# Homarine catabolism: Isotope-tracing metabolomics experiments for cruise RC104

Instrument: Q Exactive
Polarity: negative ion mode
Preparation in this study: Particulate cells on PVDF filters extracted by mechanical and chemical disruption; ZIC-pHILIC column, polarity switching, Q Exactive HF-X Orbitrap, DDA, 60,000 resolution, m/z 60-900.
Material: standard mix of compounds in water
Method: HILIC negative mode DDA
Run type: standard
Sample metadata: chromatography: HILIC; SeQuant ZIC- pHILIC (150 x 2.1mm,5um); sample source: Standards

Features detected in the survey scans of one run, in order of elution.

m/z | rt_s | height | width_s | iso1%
149.0599 | 278 | 1.2e4 | 19 | -
157.0510 | 279 | 6.8e4 | 5 | -
163.0616 | 279 | 5.6e4 | 14 | -
159.0667 | 279 | 5.6e4 | 8 | -
122.0348 | 279 | 5.2e4 | 22 | -
186.0777 | 279 | 5.2e4 | 5 | -
96.0555 | 279 | 5.1e4 | 9 | -
162.0664 | 279 | 4.5e4 | 16 | -
138.0662 | 279 | 4.4e4 | 22 | -
173.0825 | 279 | 4.0e4 | 20 | -
134.0713 | 279 | 3.7e4 | 5 | -
149.0459 | 279 | 3.2e4 | 11 | -
172.0620 | 279 | 2.4e4 | 20 | -
135.0553 | 279 | 2.2e4 | 18 | -
61.0025 | 279 | 2.0e4 | 41 | -
135.0665 | 279 | 2.0e4 | 35 | -
135.0300 | 279 | 1.8e4 | 10 | -
98.0347 | 279 | 1.7e4 | 41 | -
89.0132 | 279 | 1.7e4 | 9 | -
246.9296 | 279 | 1.5e4 | 21 | -
116.0242 | 279 | 1.5e4 | 17 | -
117.0188 | 279 | 1.4e4 | 24 | -
84.0190 | 279 | 1.2e4 | 13 | -
61.0361 | 281 | 4.3e4 | 31 | -
237.9965 | 281 | 3.9e4 | 16 | -
97.0395 | 281 | 3.3e4 | 22 | -
113.0344 | 281 | 1.4e4 | 42 | -
152.0455 | 281 | 1.3e4 | 24 | -
152.9836 | 281 | 1.3e4 | 9 | -
61.1151 | 282 | 4.6e4 | 7 | -
128.0342 | 282 | 1.9e4 | 38 | -
174.0776 | 282 | 1.1e4 | 11 | -
166.9565 | 283 | 3.6e4 | 23 | -
106.9425 | 283 | 2.0e4 | 30 | -
161.0823 | 283 | 1.8e4 | 20 | -
200.0935 | 283 | 1.8e4 | 7 | -
373.0489 | 283 | 1.3e4 | 13 | -
175.0005 | 284 | 2.7e4 | 14 | -
201.0876 | 284 | 2.4e4 | 45 | -
294.1791 | 284 | 1.4e4 | 25 | -
328.0638 | 285 | 4.4e4 | 27 | -
132.8667 | 285 | 1.8e4 | 81 | -
164.0344 | 285 | 1.7e4 | 66 | -
164.0820 | 285 | 1.6e4 | 23 | -
394.0355 | 285 | 1.3e4 | 14 | -
124.0004 | 285 | 1.1e4 | 10 | -
288.0714 | 287 | 6.9e4 | 38 | -
211.2804 | 287 | 5.2e4 | 12 | -
212.8731 | 287 | 5.1e4 | 13 | -
121.0283 | 287 | 2.2e4 | 10 | -
184.0067 | 287 | 1.4e4 | 37 | -
95.0602 | 287 | 1.2e4 | 18 | -
153.5077 | 287 | 1.1e4 | 12 | -
76.9868 | 288 | 2.9e4 | 27 | -
147.0189 | 288 | 1.6e4 | 19 | -
61.0205 | 288 | 1.4e4 | 12 | -
160.0507 | 288 | 1.2e4 | 18 | -
84.0271 | 288 | 1.1e4 | 25 | -
236.1245 | 289 | 2.0e4 | 63 | -
61.0167 | 291 | 6.9e4 | 7 | -
99.0187 | 291 | 6.6e4 | 22 | -
198.0780 | 291 | 2.4e4 | 16 | -
94.0034 | 291 | 1.7e4 | 11 | -
90.9323 | 291 | 1.5e4 | 15 | -
160.0143 | 291 | 1.4e4 | 21 | -
123.0075 | 291 | 1.1e4 | 10 | -
351.0672 | 292 | 1.6e4 | 23 | -
265.1575 | 293 | 1.5e4 | 14 | -
211.9120 | 296 | 3.0e4 | 34 | -
61.1152 | 296 | 2.8e4 | 15 | -
420.0572 | 296 | 2.7e4 | 13 | -
533.1862 | 296 | 2.3e4 | 23 | -
143.9146 | 296 | 1.8e4 | 34 | -
106.9425 | 296 | 1.5e4 | 10 | -
61.0363 | 297 | 4.0e4 | 14 | -
61.0256 | 297 | 1.8e4 | 62 | -
109.9946 | 298 | 3.3e4 | 10 | -
332.0613 | 298 | 1.9e4 | 30 | -
320.9247 | 298 | 1.2e4 | 14 | -
135.0432 | 300 | 5.3e4 | 32 | -
146.0350 | 300 | 1.9e4 | 10 | -
69.0081 | 300 | 1.6e4 | 18 | -
297.1528 | 300 | 1.5e4 | 16 | -
133.9436 | 300 | 1.3e4 | 18 | -
119.0603 | 300 | 1.1e4 | 17 | -
148.9880 | 301 | 4.8e4 | 13 | -
350.0717 | 301 | 2.9e4 | 34 | -
320.0843 | 301 | 2.6e4 | 9 | -
121.0283 | 301 | 2.3e4 | 20 | -
98.9656 | 301 | 1.2e4 | 13 | -
337.3308 | 302 | 1.2e4 | 16 | -
110.9995 | 303 | 4.1e4 | 23 | -
138.0186 | 303 | 2.9e4 | 143 | -
445.1099 | 303 | 1.7e4 | 13 | -
160.9484 | 303 | 1.6e4 | 66 | -
398.0750 | 305 | 3.5e4 | 20 | -
330.0884 | 305 | 2.7e4 | 35 | -
152.0377 | 306 | 4.5e4 | 18 | -
61.0143 | 306 | 2.8e4 | 96 | -
101.0344 | 306 | 1.8e4 | 36 | -
398.1021 | 306 | 1.7e4 | 10 | -
171.0191 | 306 | 1.3e4 | 15 | -
156.9955 | 306 | 1.2e4 | 23 | -
184.0067 | 306 | 1.1e4 | 9 | -
109.9946 | 307 | 5.3e4 | 18 | -
211.2805 | 307 | 4.8e4 | 20 | -
372.9678 | 307 | 2.1e4 | 18 | -
81.9519 | 307 | 1.8e4 | 15 | -
188.0920 | 307 | 1.3e4 | 23 | -
170.9960 | 307 | 1.3e4 | 21 | -
282.9616 | 308 | 3.3e4 | 19 | -
242.9776 | 308 | 1.9e4 | 20 | -
346.9462 | 308 | 1.6e4 | 14 | -
256.9560 | 308 | 1.4e4 | 20 | -
94.9853 | 308 | 1.3e4 | 14 | -
298.0399 | 308 | 1.2e4 | 22 | -
148.9880 | 310 | 6.8e4 | 23 | -
214.9603 | 310 | 2.7e4 | 41 | -
218.9998 | 310 | 1.6e4 | 14 | -
325.9597 | 310 | 1.2e4 | 15 | -
166.9861 | 311 | 1.4e4 | 11 | -
129.0546 | 311 | 1.1e4 | 23 | -
280.9746 | 312 | 2.5e4 | 18 | -
248.9730 | 312 | 1.6e4 | 6 | -
128.0342 | 312 | 1.4e4 | 25 | -
212.1243 | 313 | 1.4e4 | 8 | -
87.0075 | 313 | 1.2e4 | 23 | -
189.0774 | 315 | 2.0e4 | 12 | -
191.0932 | 315 | 1.7e4 | 13 | -
108.0384 | 315 | 1.5e4 | 22 | -
150.0300 | 315 | 1.2e4 | 8 | -
130.0400 | 316 | 7.0e4 | 14 | -
121.0508 | 316 | 5.6e4 | 14 | -
171.0668 | 316 | 5.6e4 | 13 | -
147.0666 | 316 | 5.1e4 | 6 | -
157.0510 | 316 | 4.6e4 | 19 | -
162.0663 | 316 | 4.1e4 | 12 | -
186.0777 | 316 | 3.6e4 | 17 | -
172.0619 | 316 | 3.5e4 | 5 | -
175.0617 | 316 | 2.9e4 | 15 | -
144.0556 | 316 | 2.7e4 | 17 | -
149.0459 | 316 | 2.5e4 | 17 | -
90.0085 | 316 | 2.3e4 | 17 | -
235.9533 | 316 | 2.3e4 | 109 | -
198.0780 | 316 | 2.2e4 | 18 | -
185.0825 | 316 | 2.0e4 | 9 | -
200.0934 | 316 | 2.0e4 | 6 | -
138.0298 | 316 | 2.0e4 | 13 | -
162.0776 | 316 | 1.8e4 | 5 | -
119.0239 | 316 | 1.8e4 | 12 | -
161.0823 | 316 | 1.7e4 | 13 | -
106.9424 | 316 | 1.6e4 | 23 | -
190.0727 | 316 | 1.6e4 | 12 | -
165.0773 | 316 | 1.6e4 | 19 | -
110.0428 | 316 | 1.4e4 | 13 | -
116.0242 | 316 | 1.3e4 | 11 | -
135.0553 | 316 | 1.2e4 | 21 | -
98.0347 | 316 | 1.2e4 | 13 | -
160.0507 | 316 | 1.2e4 | 13 | -
206.8368 | 319 | 2.7e4 | 41 | -
103.9190 | 319 | 1.7e4 | 59 | -
192.9781 | 319 | 1.4e4 | 14 | -
156.9422 | 319 | 1.3e4 | 13 | -
90.9323 | 319 | 1.2e4 | 8 | -
211.0666 | 319 | 1.2e4 | 9 | -
297.1529 | 320 | 1.4e4 | 14 | -
61.0063 | 320 | 1.4e4 | 21 | -
161.0460 | 320 | 1.4e4 | 13 | -
212.0169 | 321 | 3.8e4 | 40 | -
119.0603 | 321 | 1.9e4 | 10 | -
94.0286 | 321 | 1.6e4 | 10 | -
61.0164 | 322 | 6.9e4 | 6 | -
96.0555 | 322 | 3.9e4 | 9 | -
66.0085 | 322 | 2.7e4 | 9 | -
76.9867 | 322 | 2.1e4 | 9 | -
133.0396 | 322 | 1.9e4 | 18 | -
133.0590 | 322 | 1.9e4 | 9 | -
107.0367 | 322 | 1.5e4 | 16 | -
84.0191 | 322 | 1.2e4 | 15 | -
146.0350 | 322 | 1.2e4 | 13 | -
211.7867 | 322 | 1.2e4 | 7 | -
215.8370 | 324 | 3.8e4 | 35 | -
254.9531 | 324 | 2.8e4 | 39 | -
61.9980 | 325 | 3.3e4 | 13 | -
259.8385 | 325 | 2.3e4 | 43 | -
117.0181 | 325 | 1.4e4 | 41 | -
211.2800 | 328 | 4.7e4 | 17 | -
194.9391 | 328 | 1.4e4 | 17 | -
98.9656 | 328 | 1.3e4 | 13 | -
445.6415 | 329 | 3.9e4 | 23 | -
188.9386 | 329 | 3.7e4 | 33 | -
61.0256 | 329 | 2.1e4 | 82 | -
244.9056 | 329 | 1.2e4 | 11 | -
126.9127 | 330 | 3.9e4 | 26 | -
217.8352 | 330 | 2.0e4 | 36 | -
184.0066 | 330 | 1.4e4 | 29 | -
135.0347 | 330 | 1.1e4 | 30 | -
276.7990 | 331 | 7.1e4 | 17 | -
300.8702 | 331 | 4.2e4 | 21 | -
206.0462 | 331 | 2.2e4 | 20 | -
265.1573 | 331 | 1.7e4 | 10 | -
298.0035 | 331 | 1.2e4 | 14 | -
312.8705 | 332 | 4.3e4 | 19 | -
448.6387 | 332 | 2.6e4 | 17 | -
341.7428 | 332 | 2.3e4 | 19 | -
236.1244 | 332 | 1.4e4 | 13 | -
61.0361 | 333 | 4.6e4 | 39 | -
228.9316 | 333 | 2.4e4 | 34 | -
281.2484 | 333 | 1.9e4 | 100 | -
420.1041 | 333 | 1.7e4 | 30 | -
91.9798 | 333 | 1.3e4 | 8 | -
61.0067 | 333 | 1.3e4 | 8 | -
138.9404 | 335 | 1.8e4 | 17 | -
61.0026 | 335 | 1.6e4 | 28 | -
226.8299 | 336 | 2.1e4 | 24 | -
126.9302 | 336 | 1.7e4 | 19 | -
101.0344 | 336 | 1.3e4 | 34 | -
211.2805 | 337 | 5.7e4 | 23 | -
139.9744 | 337 | 3.2e4 | 25 | -
498.8357 | 337 | 2.8e4 | 10 | -
126.5359 | 337 | 1.5e4 | 16 | -
171.0192 | 337 | 1.4e4 | 19 | -
156.9422 | 337 | 1.3e4 | 18 | -
444.6429 | 338 | 6.6e4 | 21 | -
73.0282 | 338 | 3.5e4 | 65 | -
229.8402 | 338 | 2.8e4 | 36 | -
61.0206 | 338 | 1.5e4 | 15 | -
149.0598 | 338 | 1.3e4 | 18 | -
117.9275 | 338 | 1.2e4 | 15 | -
99.0187 | 340 | 6.7e4 | 11 | -
95.0238 | 340 | 5.0e4 | 10 | -
446.6400 | 340 | 4.1e4 | 18 | -
209.9484 | 340 | 3.9e4 | 15 | -
76.9867 | 340 | 3.3e4 | 9 | -
93.0081 | 340 | 3.0e4 | 11 | -
108.0191 | 340 | 3.0e4 | 12 | -
138.0297 | 340 | 2.8e4 | 9 | -
380.7139 | 340 | 2.3e4 | 17 | -
94.0034 | 340 | 2.3e4 | 9 | -
192.0246 | 340 | 1.7e4 | 18 | -
113.0344 | 340 | 1.5e4 | 18 | -
648.2444 | 340 | 1.4e4 | 18 | -
211.0665 | 340 | 1.4e4 | 10 | -
150.0299 | 340 | 1.4e4 | 13 | -
180.9572 | 340 | 1.2e4 | 31 | -
68.0129 | 341 | 6.2e4 | 10 | -
110.0347 | 341 | 5.7e4 | 9 | -
186.0777 | 341 | 3.7e4 | 10 | -
189.0774 | 341 | 2.8e4 | 11 | -
198.0779 | 341 | 2.1e4 | 12 | -
146.0349 | 341 | 2.1e4 | 6 | -
156.9955 | 341 | 1.7e4 | 36 | -
74.0234 | 342 | 6.1e4 | 30 | -
212.1325 | 342 | 3.9e4 | 28 | -
108.0554 | 342 | 3.1e4 | 9 | -
152.0319 | 342 | 3.0e4 | 33 | -
144.0556 | 342 | 2.5e4 | 13 | -
149.0459 | 342 | 2.4e4 | 5 | -
379.7263 | 342 | 2.0e4 | 27 | -
207.9444 | 342 | 1.9e4 | 21 | -
132.0192 | 342 | 1.8e4 | 34 | -
273.0763 | 342 | 1.5e4 | 10 | -
95.0602 | 342 | 1.3e4 | 11 | -
188.0919 | 342 | 1.3e4 | 9 | -
131.0352 | 343 | 6.3e4 | 10 | -
159.0667 | 343 | 4.9e4 | 10 | -
138.0662 | 343 | 4.7e4 | 11 | -
97.0394 | 343 | 4.3e4 | 10 | -
114.0184 | 343 | 4.1e4 | 10 | -
121.0283 | 343 | 2.2e4 | 11 | -
270.8122 | 343 | 1.9e4 | 21 | -
61.9901 | 343 | 1.5e4 | 14 | -
67.0288 | 343 | 1.2e4 | 6 | -
150.0663 | 345 | 6.9e4 | 10 | -
163.0616 | 345 | 6.4e4 | 9 | -
130.0400 | 345 | 5.5e4 | 11 | -
122.0348 | 345 | 5.2e4 | 11 | -
107.0238 | 345 | 5.1e4 | 9 | -
147.0666 | 345 | 5.0e4 | 10 | -
134.0712 | 345 | 4.3e4 | 9 | -
162.0664 | 345 | 4.0e4 | 9 | -
84.0271 | 345 | 1.9e4 | 8 | -
212.0255 | 345 | 1.8e4 | 64 | -
164.0455 | 345 | 1.8e4 | 8 | -
161.0823 | 345 | 1.7e4 | 9 | -
355.1872 | 345 | 1.2e4 | 18 | -
171.1017 | 345 | 1.1e4 | 32 | -
61.0032 | 346 | 1.9e4 | 53 | -
211.9134 | 347 | 1.5e4 | 8 | -
79.9561 | 348 | 1.9e4 | 32 | -
117.9275 | 350 | 1.4e4 | 7 | -
272.9774 | 351 | 1.9e4 | 37 | -
117.0545 | 351 | 1.3e4 | 7 | -
211.9117 | 352 | 2.5e4 | 40 | -
293.9642 | 352 | 2.4e4 | 30 | -
236.1245 | 352 | 2.1e4 | 17 | -
157.0860 | 352 | 1.3e4 | 19 | -
208.8353 | 352 | 1.3e4 | 14 | -
115.0501 | 352 | 1.3e4 | 23 | -
154.9464 | 352 | 1.3e4 | 6 | -
99.9245 | 353 | 1.8e4 | 6 | -
224.8028 | 353 | 1.6e4 | 22 | -
198.9538 | 353 | 1.4e4 | 13 | -
61.0046 | 353 | 1.4e4 | 24 | -
118.0398 | 354 | 6.7e4 | 5 | -
156.0557 | 354 | 1.8e4 | 32 | -
117.0909 | 354 | 1.3e4 | 23 | -
61.9912 | 354 | 1.3e4 | 12 | -
94.9734 | 354 | 1.2e4 | 33 | -
131.0352 | 356 | 5.8e4 | 8 | -
61.0363 | 356 | 2.9e4 | 16 | -
248.9729 | 356 | 1.6e4 | 23 | -
152.0455 | 356 | 1.6e4 | 17 | -
157.0510 | 357 | 5.6e4 | 17 | -
162.0663 | 357 | 3.9e4 | 14 | -
198.0779 | 357 | 3.0e4 | 8 | -
119.0603 | 357 | 2.7e4 | 20 | -
202.0728 | 357 | 2.0e4 | 8 | -
133.0396 | 357 | 1.9e4 | 27 | -
162.0776 | 357 | 1.9e4 | 14 | -
94.0286 | 357 | 1.7e4 | 19 | -
135.0301 | 357 | 1.7e4 | 9 | -
203.9734 | 357 | 1.2e4 | 18 | -
109.0758 | 357 | 1.2e4 | 8 | -
355.0250 | 359 | 3.3e4 | 29 | -
61.0024 | 359 | 2.0e4 | 126 | -
333.0432 | 359 | 1.5e4 | 13 | -
205.9971 | 359 | 1.2e4 | 10 | -
227.9919 | 360 | 5.3e4 | 32 | -
167.0164 | 360 | 3.3e4 | 28 | -
216.0250 | 360 | 1.5e4 | 34 | -
212.1308 | 362 | 3.9e4 | 14 | -
167.0141 | 362 | 1.8e4 | 25 | -
168.0213 | 364 | 2.9e4 | 33 | -
76.9867 | 364 | 2.1e4 | 10 | -
106.9796 | 365 | 1.9e4 | 27 | -
211.0665 | 365 | 1.6e4 | 31 | -
454.0514 | 365 | 1.4e4 | 18 | -
61.0074 | 365 | 1.4e4 | 16 | -
212.0182 | 366 | 4.2e4 | 10 | -
212.1323 | 367 | 4.4e4 | 33 | -
212.1228 | 370 | 1.8e4 | 60 | -
402.0918 | 370 | 1.4e4 | 20 | -
211.2804 | 371 | 4.4e4 | 37 | -
108.0191 | 371 | 2.4e4 | 17 | -
212.0260 | 371 | 1.8e4 | 39 | -
265.1574 | 371 | 1.8e4 | 17 | -
294.1791 | 371 | 1.7e4 | 33 | -
94.0034 | 371 | 1.2e4 | 21 | -
117.9275 | 371 | 1.2e4 | 56 | -
115.0501 | 371 | 1.1e4 | 38 | -
117.0909 | 371 | 1.1e4 | 13 | -
432.0690 | 373 | 2.4e4 | 20 | -
211.7868 | 373 | 1.4e4 | 9 | -
160.9484 | 373 | 1.3e4 | 9 | -
186.0254 | 373 | 1.2e4 | 26 | -
454.1499 | 373 | 1.2e4 | 19 | -
307.0611 | 374 | 6.4e4 | 35 | -
121.0282 | 374 | 2.5e4 | 6 | -
112.0158 | 374 | 1.7e4 | 18 | -
161.0460 | 374 | 1.5e4 | 14 | -
138.0662 | 375 | 4.3e4 | 23 | -
135.0665 | 375 | 2.3e4 | 17 | -
166.0613 | 375 | 1.4e4 | 13 | -
116.0341 | 375 | 1.3e4 | 14 | -
164.0819 | 375 | 1.2e4 | 14 | -
147.0666 | 376 | 3.5e4 | 11 | -
173.0824 | 376 | 2.7e4 | 18 | -
104.9268 | 376 | 2.3e4 | 81 | -
324.9864 | 376 | 1.7e4 | 18 | -
164.0432 | 376 | 1.7e4 | 17 | -
244.0652 | 378 | 6.1e4 | 31 | -
159.0667 | 378 | 4.2e4 | 9 | -
110.0235 | 378 | 3.7e4 | 18 | -
84.0271 | 378 | 1.7e4 | 21 | -
107.0367 | 378 | 1.7e4 | 27 | -
84.0442 | 378 | 1.7e4 | 8 | -
212.1233 | 378 | 1.7e4 | 13 | -
279.0387 | 378 | 1.7e4 | 22 | -
190.0726 | 378 | 1.6e4 | 8 | -
308.0620 | 378 | 1.3e4 | 34 | -
146.0542 | 378 | 1.2e4 | 15 | -
75.9933 | 378 | 1.1e4 | 21 | -
153.0182 | 378 | 1.1e4 | 10 | -
135.0553 | 379 | 2.0e4 | 23 | -
184.0066 | 379 | 1.6e4 | 116 | -
328.0397 | 380 | 2.6e4 | 28 | -
487.1315 | 380 | 2.2e4 | 24 | -
134.8639 | 380 | 1.1e4 | 46 | -
110.0347 | 382 | 6.6e4 | 20 | -
76.9867 | 382 | 2.8e4 | 13 | -
69.0081 | 382 | 2.4e4 | 13 | -
140.0455 | 382 | 2.1e4 | 12 | -
164.0456 | 382 | 1.7e4 | 23 | -
98.0347 | 382 | 1.6e4 | 23 | -
322.9884 | 382 | 1.4e4 | 8 | -
125.0709 | 382 | 1.1e4 | 16 | -
327.0444 | 383 | 2.2e4 | 18 | -
152.0342 | 383 | 1.1e4 | 21 | -
112.0221 | 384 | 5.1e4 | 10 | -
